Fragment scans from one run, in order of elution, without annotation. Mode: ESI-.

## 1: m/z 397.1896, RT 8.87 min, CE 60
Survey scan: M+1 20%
97.9299 100
114.9327 100
99.9244 37
113.9249 17
137.1405 5
385.7247 5
372.2197 4

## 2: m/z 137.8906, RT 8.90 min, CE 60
99.9244 100
100.9245 39
137.8906 16
101.9226 15
93.0331 13
96.9534 4

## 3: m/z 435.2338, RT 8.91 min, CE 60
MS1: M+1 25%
92.3442 100
67.0232 29
88.8083 24
50.5960 23

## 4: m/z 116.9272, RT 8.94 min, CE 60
99.9244 100
116.9272 13
100.9245 12

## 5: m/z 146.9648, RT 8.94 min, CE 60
61.9869 100

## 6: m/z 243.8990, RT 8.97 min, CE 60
61.9869 100

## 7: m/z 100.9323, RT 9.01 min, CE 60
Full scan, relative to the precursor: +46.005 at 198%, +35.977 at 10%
99.9243 100
100.9245 8
100.9321 6
100.9597 2

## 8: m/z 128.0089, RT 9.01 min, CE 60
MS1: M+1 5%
92.3413 100
108.5795 58
52.8551 56

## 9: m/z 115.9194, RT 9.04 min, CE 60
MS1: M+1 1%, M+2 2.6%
99.9244 100
115.9194 10
100.9244 5

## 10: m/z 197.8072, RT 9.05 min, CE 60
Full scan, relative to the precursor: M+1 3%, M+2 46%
162.8382 100
160.8409 30
61.9869 27
87.8681 6
121.9434 6
70.0929 6
75.0697 5

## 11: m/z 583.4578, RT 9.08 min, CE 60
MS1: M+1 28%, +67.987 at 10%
521.1241 100
329.1139 72
407.7406 69
206.1486 66
349.3449 62

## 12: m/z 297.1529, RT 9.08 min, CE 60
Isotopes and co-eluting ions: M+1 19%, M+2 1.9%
183.0112 100
119.0490 38
79.9558 8
297.1545 5
134.8938 4
198.8560 4
90.1206 3
119.1179 3
258.2659 3

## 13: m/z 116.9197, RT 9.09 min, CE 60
99.9244 100
100.9245 14

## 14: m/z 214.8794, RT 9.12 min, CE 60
122.8928 100
144.0078 76
61.9868 69
99.9244 13
116.9274 12
126.8800 11
125.8719 9
86.9281 8
207.8067 7

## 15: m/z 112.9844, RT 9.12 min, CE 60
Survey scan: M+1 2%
97.9299 100
77.5686 5
108.2945 5
68.2703 4
93.0878 4
70.1269 4
85.3450 4
50.2311 4

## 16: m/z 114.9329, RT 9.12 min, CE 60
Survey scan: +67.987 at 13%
99.9244 100
97.9299 10
114.9328 2

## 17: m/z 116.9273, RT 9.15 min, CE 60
99.9244 100
100.9245 13
116.9273 13

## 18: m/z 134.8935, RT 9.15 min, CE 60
99.9244 100
134.8933 38
100.9245 13

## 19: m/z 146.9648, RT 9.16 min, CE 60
61.9869 100
87.9237 4
58.9575 2

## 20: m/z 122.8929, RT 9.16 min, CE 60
59.5114 100
76.8579 92

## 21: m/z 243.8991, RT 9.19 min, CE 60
61.9869 100
92.3424 5

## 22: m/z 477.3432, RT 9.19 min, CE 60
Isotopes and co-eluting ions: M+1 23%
147.9705 100
255.7744 99
91.9851 80
158.8625 79
77.8737 78

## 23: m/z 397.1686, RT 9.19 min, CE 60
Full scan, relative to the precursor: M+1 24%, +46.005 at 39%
99.9243 100
116.9271 93
115.9194 8
307.2676 7
118.8573 7
348.3309 7
100.9238 6
94.9735 6
51.9638 6

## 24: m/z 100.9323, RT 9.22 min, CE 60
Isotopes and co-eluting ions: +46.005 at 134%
99.9244 100
100.9245 9
100.9321 7
100.9594 3

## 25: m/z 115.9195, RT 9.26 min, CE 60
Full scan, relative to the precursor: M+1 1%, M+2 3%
99.9245 100
115.9194 12
100.9245 4

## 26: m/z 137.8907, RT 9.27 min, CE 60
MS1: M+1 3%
99.9243 100
100.9245 40
101.9225 24
93.0331 16
137.8907 8
60.9819 4
86.1157 4
82.9492 3

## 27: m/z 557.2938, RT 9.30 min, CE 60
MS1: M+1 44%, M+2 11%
115.9194 100
99.9244 35
100.9321 30
116.9194 4
116.9269 3
226.8442 3
61.9872 3
59.9883 2

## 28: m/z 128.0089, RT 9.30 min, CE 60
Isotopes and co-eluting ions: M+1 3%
103.0807 100
92.3401 97
75.9467 95
67.3364 86
57.7793 83

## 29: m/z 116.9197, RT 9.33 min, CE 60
99.9244 100
100.9245 14

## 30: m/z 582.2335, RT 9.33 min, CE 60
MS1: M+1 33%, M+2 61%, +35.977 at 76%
125.8719 100
141.8665 28
157.8623 23
126.8797 19
425.2533 14

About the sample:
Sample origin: Rattus norvegicus
Instrument: Thermo Q Exactive Orbitrap
Sample: material: feces; treatment: normal saline (CCl4 model control); health: CCl4-induced liver fibrosis; time: 2 weeks; chromatography: Reversed phase; ACQUITY UPLC HSS T3 (100 x 2.1mm, 1.8um); concentration: 0.90%
Data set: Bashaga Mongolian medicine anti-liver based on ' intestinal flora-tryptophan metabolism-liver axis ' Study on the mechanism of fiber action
